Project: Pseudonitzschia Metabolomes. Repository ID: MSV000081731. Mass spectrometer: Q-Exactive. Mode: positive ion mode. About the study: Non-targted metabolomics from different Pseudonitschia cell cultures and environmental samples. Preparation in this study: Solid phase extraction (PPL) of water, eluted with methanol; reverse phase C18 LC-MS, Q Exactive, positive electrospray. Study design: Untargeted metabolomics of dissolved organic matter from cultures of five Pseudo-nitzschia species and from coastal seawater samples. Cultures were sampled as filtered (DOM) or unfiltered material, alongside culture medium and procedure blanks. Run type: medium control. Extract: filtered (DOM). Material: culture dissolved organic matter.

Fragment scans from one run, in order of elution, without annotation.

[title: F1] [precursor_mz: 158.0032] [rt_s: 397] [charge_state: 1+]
        Mass           RA
     125.003          100
      97.008           44
     106.992           41
      78.997            9
     148.019            4
     130.008            2

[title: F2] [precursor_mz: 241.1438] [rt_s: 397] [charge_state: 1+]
        Mass           RA
     137.096          100
     169.086           62
     149.096           52
     121.101           44
     123.081           39
     177.128           36
     109.065           35
     205.123           35
     113.060           32
     241.143           25
     195.138           24
     223.133           24
     199.997           22
     109.101           22
     159.117           21
     135.117           20
     209.117           18
     111.044           18
      93.070           17
     107.086           15
     218.007           14
      95.086           13

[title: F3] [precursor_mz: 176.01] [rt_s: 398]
        Mass           RA
     125.003          100
     106.992           37
      97.008           26
     158.003           23
     176.014           16
     148.019            8
     166.029            7
      78.997            4
     130.008            3

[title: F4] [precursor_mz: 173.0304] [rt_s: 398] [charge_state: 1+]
        Mass           RA
     150.014          100
     122.019           66
     132.004           21
      99.003           11
     173.030            4
      97.008            3

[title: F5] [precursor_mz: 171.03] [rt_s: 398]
        Mass           RA
     148.019          100
      97.008           76
     130.008           54
     120.024           45
      78.997            8
     102.013            3
      88.953            3
      89.071            3

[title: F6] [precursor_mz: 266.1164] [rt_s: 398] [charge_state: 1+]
        Mass           RA
     175.002          100
     243.101           60
     266.117           56
     214.973           26
     196.962           26
     193.012           14
     242.967           12
     198.018           11
     224.958           10
     156.991            6
     248.106            6
     176.981            5
     182.023            4
     225.090            3
     173.006            3
     143.107            3

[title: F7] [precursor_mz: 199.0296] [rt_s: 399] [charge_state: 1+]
        Mass           RA
     125.003          100
     158.003           45
     106.992           41
     176.014           30
      97.008           19
      78.997            4
     148.019            3
     130.008            2

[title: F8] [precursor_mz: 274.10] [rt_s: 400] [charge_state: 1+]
        Mass           RA
     182.990          100
     166.995           98
     251.089           85
     173.006           25
     168.975           12
     175.149            8
      95.086            6
     211.170            5
     193.160            5
     109.101            5
     228.196            4
     229.180            4
      83.086            4
     154.996            4
     174.986            3
     133.101            3
     190.012            3
     206.007            3
     119.086            2
      81.070            2
      97.101            2
     179.107            2

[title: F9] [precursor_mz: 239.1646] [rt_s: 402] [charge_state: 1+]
        Mass           RA
     161.133          100
     179.143           43
     221.154           30
     119.086           23
     123.081           22
     133.101           21
     161.097           20
     105.070           19
     203.143           18
     121.101           18
     179.107           13
     137.096           12
     198.001           12
      99.044           12
     193.122           11
     107.086           10
     239.165           10
      91.054            8
     216.012            8
      95.086            8
     109.102            8
      93.070            8

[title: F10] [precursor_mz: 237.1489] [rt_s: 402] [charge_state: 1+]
        Mass           RA
     191.143          100
     237.149           72
     133.101           39
     177.128           31
     219.138           25
     131.086           23
     135.081           21
     173.133           20
     149.096           19
     107.086           17
     159.117           15
     109.101           15
     179.107           12
      93.070           11
     121.102           11
      95.049           10
     123.080           10
      91.054           10
     109.065           10
     119.086           10
     149.133            9
     177.092            9

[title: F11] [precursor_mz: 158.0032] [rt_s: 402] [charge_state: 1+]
        Mass           RA
     125.003          100
      97.008           44
     106.992           41
      78.997            8
     148.019            4
     130.008            2

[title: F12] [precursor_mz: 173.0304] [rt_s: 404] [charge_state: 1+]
        Mass           RA
     150.014          100
     122.019           66
     132.004           22
      99.003           12
     173.030            4
      97.008            3
     145.035            2

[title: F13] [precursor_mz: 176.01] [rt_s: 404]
        Mass           RA
     125.003          100
     106.992           38
      97.008           25
     158.003           23
     176.014           16
     148.019            8
     166.029            7
      78.997            4
     130.008            3

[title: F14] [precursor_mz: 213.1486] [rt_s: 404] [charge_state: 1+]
        Mass           RA
     137.096          100
     121.101           63
     195.138           53
     177.128           47
     149.133           46
     213.146           43
     109.101           31
     111.081           17
     119.086           17
     107.086           15
     135.117           15
      83.086            9
      93.070            9
     159.117            9
     153.128            8
      85.065            8
      95.086            8
     155.107            5
     139.076            5
     125.133            4
      81.070            3
     153.092            3

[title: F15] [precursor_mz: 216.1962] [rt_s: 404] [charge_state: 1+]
        Mass           RA
     163.148          100
     181.159           49
      83.086           47
      97.101           38
     107.086           32
      81.070           30
     121.101           26
     198.186           23
      95.086           21
      97.065           18
     111.081           18
      93.070           15
     125.096           14
     135.117           10
     109.101           10
     216.196            9
     139.112            8
     123.117            7
     100.076            7
     114.092            7
      79.055            6
      85.065            5

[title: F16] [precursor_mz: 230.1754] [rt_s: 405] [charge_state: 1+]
        Mass           RA
     195.138          100
     177.128           36
     137.096           35
     121.101           28
     149.133           22
     213.149           12
     119.086            7
     109.101            6
     111.080            5
     135.117            5
     156.139            5
     188.973            5
     153.128            4
     107.086            4
     159.117            4
     155.107            3
      93.070            2
      85.065            2
      83.086            2
     167.143            2
     206.984            2

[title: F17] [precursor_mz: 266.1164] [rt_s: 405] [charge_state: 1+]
        Mass           RA
     175.002          100
     243.101           64
     266.117           58
     214.973           28
     196.962           23
     193.012           14
     192.074           12
     198.018           12
     242.967           12
     224.958           11
     248.135            8
     248.106            7
     156.991            5
     176.981            5
     182.023            4
     225.090            3
     230.126            3
     173.007            3
     191.071            2
     224.929            2
     186.978            2
     180.007            2

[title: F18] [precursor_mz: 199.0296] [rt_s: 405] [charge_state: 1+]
        Mass           RA
     125.003          100
     158.003           46
     106.992           40
     176.014           30
      97.008           18
      78.997            3
     148.019            3
     130.008            2

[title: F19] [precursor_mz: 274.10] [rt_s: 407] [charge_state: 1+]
        Mass           RA
     182.990          100
     166.995           97
     251.089           83
     173.006           31
     168.975           17
     154.995            4
     206.006            3
     174.985            3
     190.011            3

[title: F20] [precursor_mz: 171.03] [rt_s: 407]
        Mass           RA
     148.019          100
      97.008           73
     130.008           55
     120.024           42
      78.997            9
     102.013            3
      88.953            3
      89.071            2

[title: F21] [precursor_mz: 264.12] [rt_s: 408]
        Mass           RA
     173.006          100
     241.105           86
     222.962           63
     264.121           41
     240.972           16
     154.995           14
     178.971           10
     223.095           10
     246.110            7
     174.986            5
     157.011            5
     196.022            4
     158.990            4
     180.027            3
     235.993            3
     254.003            2
     194.966            2

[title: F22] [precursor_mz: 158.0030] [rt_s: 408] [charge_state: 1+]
        Mass           RA
     125.003          100
      97.008           45
     106.992           42
      78.997           10
     148.019            3
     130.008            2

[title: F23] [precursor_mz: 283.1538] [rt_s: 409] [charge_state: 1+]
        Mass           RA
     139.076          100
      97.065           39
     203.144           25
     223.133           24
     205.123           23
     177.128           18
     265.143           16
     159.117           15
     123.081           15
     283.153           15
     247.133           14
     113.060           13
     107.086           13
     181.086           13
     137.096           12
     219.139           12
     119.086           12
     161.097           10
     135.117            9
     229.123            9
     201.128            9
     236.974            9

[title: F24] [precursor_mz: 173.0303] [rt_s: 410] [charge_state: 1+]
        Mass           RA
     150.014          100
     122.019           67
     132.004           21
      99.003           12
     173.030            4
      97.008            3

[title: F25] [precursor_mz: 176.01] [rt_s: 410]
        Mass           RA
     125.003          100
     106.992           37
      97.008           25
     158.003           22
     176.014           16
     148.019            8
     166.029            8
      78.997            4
     130.008            2

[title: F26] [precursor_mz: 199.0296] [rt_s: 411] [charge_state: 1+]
        Mass           RA
     125.003          100
     158.003           46
     106.992           41
     176.014           29
      97.008           18
      78.997            4
     148.019            4
     130.008            2

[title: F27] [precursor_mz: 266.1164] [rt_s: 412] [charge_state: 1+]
        Mass           RA
     175.002          100
     243.101           59
     266.117           56
     196.962           25
     214.973           23
     193.012           13
     198.017           11
     242.967           10
     224.957            9
     248.107            6
     156.991            6
     182.022            6
     176.981            5
     225.090            4
     173.006            3
     180.006            2

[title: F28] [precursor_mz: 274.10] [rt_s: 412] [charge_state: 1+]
        Mass           RA
     182.990          100
     166.995           93
     251.089           85
     173.006           29
     168.975           13
     239.165            4
     193.159            4
     154.995            3
     174.986            3
     175.148            3
     206.006            3
     107.086            3
     221.154            2
     233.115            2

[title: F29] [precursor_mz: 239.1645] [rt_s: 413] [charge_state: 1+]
        Mass           RA
     175.148          100
     107.086           99
     193.159           81
     135.117           70
     105.070           48
     133.101           47
      99.044           41
     221.154           31
     119.086           28
      95.086           24
     151.112           22
     239.162           18
      81.070           16
     121.101           16
     137.096           15
     123.117           15
     109.101           15
     123.081           14
      93.070           13
     179.107           13
     161.097           12
     203.143           11

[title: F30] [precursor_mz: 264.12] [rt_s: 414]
        Mass           RA
     173.006          100
     241.105           92
     222.961           60
     264.121           46
     240.972           12
     154.995           12
     223.095           10
     246.111            8
     178.972            7
     157.011            6
     174.986            6
     196.023            5
     155.070            4
     158.990            4
     235.993            3
     180.027            3
     149.133            2

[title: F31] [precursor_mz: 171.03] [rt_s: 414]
        Mass           RA
     148.019          100
      97.008           73
     130.008           56
     120.024           45
      78.997            9
     102.013            3
      89.071            3
      88.953            3

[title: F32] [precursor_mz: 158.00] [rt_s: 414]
        Mass           RA
     125.003          100
      97.008           43
     106.992           41
      78.997            8
     148.019            4
     130.008            2

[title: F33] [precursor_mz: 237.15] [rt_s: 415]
        Mass           RA
     179.107          100
     237.148           50
     159.117           47
     137.096           42
     177.128           34
     123.081           21
     135.117           20
     219.138           20
     119.086           16
     161.096           15
     133.101           14
     191.143           14
     121.101           13
     107.086           12
     173.133           11
     131.086           11
      95.086           10
     201.128            9
     177.091            9
     135.080            9
     109.101            8
     149.096            8

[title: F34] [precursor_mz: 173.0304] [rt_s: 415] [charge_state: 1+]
        Mass           RA
     150.014          100
     122.019           66
     132.004           22
      99.003           11
     173.030            4
      97.008            3

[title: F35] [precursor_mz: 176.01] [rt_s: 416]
        Mass           RA
     125.003          100
     106.992           37
      97.008           25
     158.003           22
     176.014           16
     148.019            9
     166.029            7
      78.997            4
     130.008            3
     138.034            2

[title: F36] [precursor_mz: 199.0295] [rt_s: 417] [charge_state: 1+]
        Mass           RA
     125.003          100
     158.003           46
     106.992           41
     176.014           30
      97.008           18
      78.997            4
     148.019            3
     130.008            2

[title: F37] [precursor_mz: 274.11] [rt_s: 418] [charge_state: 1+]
        Mass           RA
     182.990          100
     166.995           92
     251.089           79
     173.006           29
     168.975           13
     154.995            3
     174.985            3
     206.006            3
     190.011            2

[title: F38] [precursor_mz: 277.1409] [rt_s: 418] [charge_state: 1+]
        Mass           RA
     277.141          100
     230.957           19
     212.947           14
      84.960            8
     254.088            3
     168.991            3
     184.986            2
     169.991            2
     102.971            2
     259.132            2
     175.002            2
     185.986            1
     231.138            1
     123.081            1
     235.962            1
     253.973            1
     248.968            1
     176.002            1
     217.123            1
     189.127            1
     253.086            1
     119.086            1

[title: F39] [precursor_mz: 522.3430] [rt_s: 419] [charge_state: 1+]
        Mass           RA
     522.344          100
     110.097           47
     504.333           17
     434.328           11
     416.317            6
     486.324            5
      93.070            3
     515.823            2
      82.065            2
     121.065            2
     100.940            2
      78.893            2
      76.934            2
     229.833            2
     133.102            1
     143.086            1
     107.085            1
      94.974            1

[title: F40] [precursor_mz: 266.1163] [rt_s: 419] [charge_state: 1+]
        Mass           RA
     175.002          100
     243.101           62
     266.117           55
     214.973           23
     196.962           22
     193.012           15
     198.018           12
     242.967           11
     224.957           10
     248.106            6
     182.023            5
     156.991            5
     176.981            4
     225.091            4
     173.007            3
     143.106            2

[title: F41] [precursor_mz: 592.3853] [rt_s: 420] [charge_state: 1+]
        Mass           RA
     592.386          100
     140.107           73
     574.375           13
     122.097            7
     532.365            5
     514.354            2

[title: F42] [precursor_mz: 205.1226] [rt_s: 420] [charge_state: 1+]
        Mass           RA
     187.112          100
     147.081           82
     205.123           23
     159.117            7
     145.101            7
     163.112            4
     119.086            3
     105.070            3

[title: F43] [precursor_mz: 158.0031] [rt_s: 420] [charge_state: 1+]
        Mass           RA
     125.002          100
      97.008           44
     106.992           41
      78.997            8
     148.018            4
     130.008            2

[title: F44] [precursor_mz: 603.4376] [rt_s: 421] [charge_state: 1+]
        Mass           RA
     603.442          100
     585.428           36
     264.232           19
     246.222           14
     567.417           10
     508.376            3
     105.070            3
     526.388            3
     553.326            3
     140.108            3
     153.116            3
      96.081            2
     336.255            2
     503.351            2
     133.102            2
     122.097            2
     114.092            2
     300.233            2
     178.123            2
     107.086            2
     119.086            2
      93.070            1

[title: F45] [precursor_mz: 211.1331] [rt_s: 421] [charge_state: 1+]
        Mass           RA
     151.112          100
     147.117           32
     193.123           19
     175.112           15
     119.086           15
     107.086           15
     123.117           14
     123.081           13
     165.128           12
     211.133            8
     109.101            7
     133.101            7
     109.065            7
     121.102            6
     151.076            5
     105.070            5
      81.070            5
     137.096            5
     115.075            5
     137.060            4
     135.080            4
      95.086            4

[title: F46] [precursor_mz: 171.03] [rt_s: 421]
        Mass           RA
     148.019          100
      97.008           75
     130.008           57
     120.024           44
      78.997           10
     102.013            3
      88.953            3
      89.071            2

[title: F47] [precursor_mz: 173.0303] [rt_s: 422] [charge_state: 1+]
        Mass           RA
     150.014          100
     122.019           66
     132.004           22
      99.003           12
     173.030            4
      97.008            3
     145.035            2

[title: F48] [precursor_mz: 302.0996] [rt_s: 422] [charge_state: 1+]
        Mass           RA
     279.084          100
     279.118           96
     182.990           80
     194.990           68
     261.108           42
     243.098           28
     251.124           26
     166.995            5
     223.093            5
     184.969            4
     261.075            4
     259.090            4
     176.980            4
     302.101            4
     209.077            4
     173.006            3
     209.118            3
     277.122            3

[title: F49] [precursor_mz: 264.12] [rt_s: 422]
        Mass           RA
     173.006          100
     241.105           91
     222.961           61
     264.121           47
     240.972           14
     154.995           14
     223.095           11
     246.111           10
     178.971            7
     157.011            6
     180.027            4
     174.986            4
     158.990            3
     196.022            3
     235.993            3

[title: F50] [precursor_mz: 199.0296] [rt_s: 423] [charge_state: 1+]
        Mass           RA
     125.003          100
     158.003           46
     106.992           41
     176.014           30
      97.008           19
      78.997            4
     148.019            4
     130.008            2

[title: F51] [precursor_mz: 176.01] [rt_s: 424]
        Mass           RA
     125.003          100
     106.992           36
      97.008           27
     158.003           21
     176.014           15
     148.019            9
     166.029            8
      78.997            4
     130.008            3
     138.034            2

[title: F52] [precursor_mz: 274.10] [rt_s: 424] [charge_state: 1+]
        Mass           RA
     182.990          100
     166.995           91
     251.089           82
     173.006           27
     168.975           14
     274.103           11
     242.069            8
     154.995            4
     214.099            3
     206.007            3
     190.012            3
     174.985            3
     229.107            3
     269.100            2

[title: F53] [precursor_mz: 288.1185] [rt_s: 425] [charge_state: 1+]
        Mass           RA
     265.103          100
     233.039           64
     251.050           56
     233.076           24
     265.144           16
     173.006           13
     242.108           12
     215.067           11
     221.118           10
      88.076           10
     174.007            9
     239.129            9
     235.093            9
     223.056            5
     124.112            5
     109.065            5
     121.101            4
     253.143            4
     271.155            4
      85.065            4
     223.093            4
     193.123            4

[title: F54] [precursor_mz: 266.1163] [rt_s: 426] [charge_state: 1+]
        Mass           RA
     175.002          100
     243.101           60
     266.117           56
     196.962           23
     214.973           21
     193.012           13
     198.018           11
     224.957           10
     242.968            9
     156.991            6
     248.106            5
     182.023            5
     225.090            4
     176.980            4
     173.006            3
     180.007            3
     186.978            2

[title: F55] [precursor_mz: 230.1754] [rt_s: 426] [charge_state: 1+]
        Mass           RA
     198.149          100
     170.154           79
      88.112           16
     195.138            7
     111.044            5
      85.065            5
     230.172            4
     129.055            3
     177.128            3
     115.076            3
     119.085            3
     152.144            3
     213.149            2
     188.974            2
     135.117            2

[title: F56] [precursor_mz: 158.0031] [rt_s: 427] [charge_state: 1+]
        Mass           RA
     125.003          100
      97.008           44
     106.992           41
      78.997            9
     148.019            4
     130.008            2
     158.003            2

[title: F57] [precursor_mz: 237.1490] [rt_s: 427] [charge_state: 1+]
        Mass           RA
     191.143          100
     135.081           98
     237.149           73
     107.086           20
     173.133           17
     133.101           13
     121.101           11
     219.138            9
      95.086            7
     109.101            7
     131.086            7
      93.070            7
     177.128            7
     149.096            6
     117.070            5
     119.086            5
     159.117            5
      91.054            5
      83.049            5
     175.112            5
      81.070            5
     123.081            5

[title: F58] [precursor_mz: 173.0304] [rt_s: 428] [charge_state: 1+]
        Mass           RA
     150.014          100
     122.019           66
     132.004           21
      99.003           12
     173.030            4
      97.008            3
     145.035            2

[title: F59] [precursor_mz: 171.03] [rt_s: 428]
        Mass           RA
     148.019          100
      97.008           75
     130.008           56
     120.024           45
      78.997            8
     102.013            3
      89.071            3
      88.953            3

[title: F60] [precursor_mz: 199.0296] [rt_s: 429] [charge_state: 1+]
        Mass           RA
     125.003          100
     158.003           47
     106.992           41
     176.014           30
      97.008           18
      78.997            4
     148.019            4
     130.008            2

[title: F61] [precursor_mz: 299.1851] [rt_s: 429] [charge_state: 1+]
        Mass           RA
     245.154          100
     109.101           86
     137.096           83
     281.175           55
     125.096           52
     253.180           47
     235.169           46
     263.164           42
     155.107           38
     193.159           36
     135.081           35
     107.086           34
     217.159           32
     127.075           32
     109.065           23
     111.044           22
      83.086           22
     227.143           21
     175.148           21
      95.086           21
     143.107           20
     121.101           18

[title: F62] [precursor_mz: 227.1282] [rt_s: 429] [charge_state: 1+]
        Mass           RA
     123.081          100
     169.086           54
     121.101           35
     149.096           35
     109.065           33
     191.107           20
     163.112           19
     135.081           16
     100.112           13
     113.060           12
     227.128           11
     111.044            9
     107.086            8
     145.101            8
     173.096            6
     119.086            6
     139.112            5
      97.065            5
     209.118            5
      81.070            4
     209.167            4
     167.107            4

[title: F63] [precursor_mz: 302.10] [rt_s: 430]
        Mass           RA
     279.084          100
     182.990           66
     194.990           56
     214.159            8
     284.259            7
     229.182            6
      97.065            6
     265.130            5
     197.191            5
     302.104            5
     166.996            5
     176.979            4
     261.071            3
     231.180            3
     184.969            3
     173.005            3
     284.172            3
     123.067            3
     261.147            2
     127.111            2
     266.248            2
     267.160            2
